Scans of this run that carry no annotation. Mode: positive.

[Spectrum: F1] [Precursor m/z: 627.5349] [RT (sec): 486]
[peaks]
mz:341.304 int:100
mz:627.537 int:87
mz:337.273 int:30
mz:592.533 int:17
mz:340.291 int:6
mz:339.289 int:6
mz:328.293 int:5
mz:327.286 int:4
mz:610.555 int:3
mz:285.279 int:3
$$$$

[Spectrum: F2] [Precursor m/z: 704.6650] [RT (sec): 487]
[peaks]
mz:683.520 int:100
mz:704.663 int:41
mz:668.590 int:20
mz:59.064 int:6
mz:668.531 int:5
mz:666.632 int:4
mz:595.472 int:2
$$$$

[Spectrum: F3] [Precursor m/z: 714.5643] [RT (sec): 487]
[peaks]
mz:683.518 int:100
mz:714.572 int:56
mz:704.664 int:53
mz:704.569 int:30
mz:668.589 int:16
mz:697.575 int:12
mz:367.319 int:11
mz:387.291 int:8
mz:369.300 int:5
mz:679.561 int:5
$$$$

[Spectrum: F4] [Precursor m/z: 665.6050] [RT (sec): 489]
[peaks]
mz:630.550 int:100
mz:640.552 int:47
mz:368.321 int:26
mz:648.561 int:23
mz:337.273 int:20
mz:338.276 int:19
mz:367.319 int:18
mz:605.540 int:17
mz:535.470 int:12
mz:367.285 int:8
$$$$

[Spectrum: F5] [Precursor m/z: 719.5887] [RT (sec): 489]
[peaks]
mz:719.591 int:100
mz:669.541 int:65
mz:59.064 int:25
mz:630.550 int:8
mz:665.588 int:5
mz:648.557 int:2
mz:651.637 int:2
mz:640.550 int:2
mz:659.488 int:1
$$$$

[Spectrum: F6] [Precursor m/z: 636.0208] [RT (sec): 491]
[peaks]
mz:591.531 int:100
mz:591.586 int:24
mz:617.603 int:16
mz:618.002 int:10
mz:264.268 int:10
mz:441.985 int:9
mz:265.270 int:9
mz:599.595 int:3
$$$$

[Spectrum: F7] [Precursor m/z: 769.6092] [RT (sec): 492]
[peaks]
mz:728.579 int:100
mz:628.535 int:36
mz:409.330 int:16
mz:577.516 int:16
mz:407.315 int:14
mz:623.499 int:10
mz:651.648 int:6
mz:711.554 int:5
mz:59.064 int:5
mz:752.577 int:4
$$$$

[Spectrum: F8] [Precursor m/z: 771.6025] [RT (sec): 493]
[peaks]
mz:769.586 int:100
mz:771.610 int:41
mz:628.536 int:37
mz:728.580 int:23
mz:577.518 int:12
mz:630.549 int:8
mz:496.337 int:5
mz:752.584 int:4
mz:184.073 int:4
mz:627.531 int:4
$$$$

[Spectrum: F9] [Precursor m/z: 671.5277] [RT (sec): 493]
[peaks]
mz:648.626 int:100
mz:671.520 int:50
mz:264.268 int:46
mz:630.616 int:25
mz:591.536 int:16
mz:648.559 int:13
mz:593.599 int:8
mz:252.266 int:8
mz:618.611 int:7
mz:282.280 int:7
$$$$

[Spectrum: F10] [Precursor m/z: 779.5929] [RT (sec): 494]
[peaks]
mz:779.597 int:100
mz:671.522 int:39
mz:648.628 int:39
mz:183.064 int:12
mz:630.618 int:9
mz:264.268 int:9
mz:591.537 int:6
mz:341.302 int:3
mz:597.536 int:3
mz:593.587 int:2
$$$$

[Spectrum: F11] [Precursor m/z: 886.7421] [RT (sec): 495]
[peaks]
mz:850.670 int:100
mz:886.735 int:35
mz:837.678 int:17
mz:778.604 int:10
mz:654.613 int:6
$$$$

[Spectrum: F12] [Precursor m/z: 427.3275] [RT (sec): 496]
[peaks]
mz:162.948 int:100
mz:264.269 int:66
mz:180.958 int:47
mz:222.022 int:20
mz:240.030 int:18
mz:232.988 int:18
mz:184.073 int:16
mz:376.401 int:15
mz:136.932 int:10
mz:86.097 int:7
$$$$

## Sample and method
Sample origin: Rattus norvegicus
Preparation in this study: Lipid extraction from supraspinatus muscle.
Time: 60 days after surgery
Health: rotator cuff tear
Material: supraspinatus muscle
Setting: right shoulder
Dataset: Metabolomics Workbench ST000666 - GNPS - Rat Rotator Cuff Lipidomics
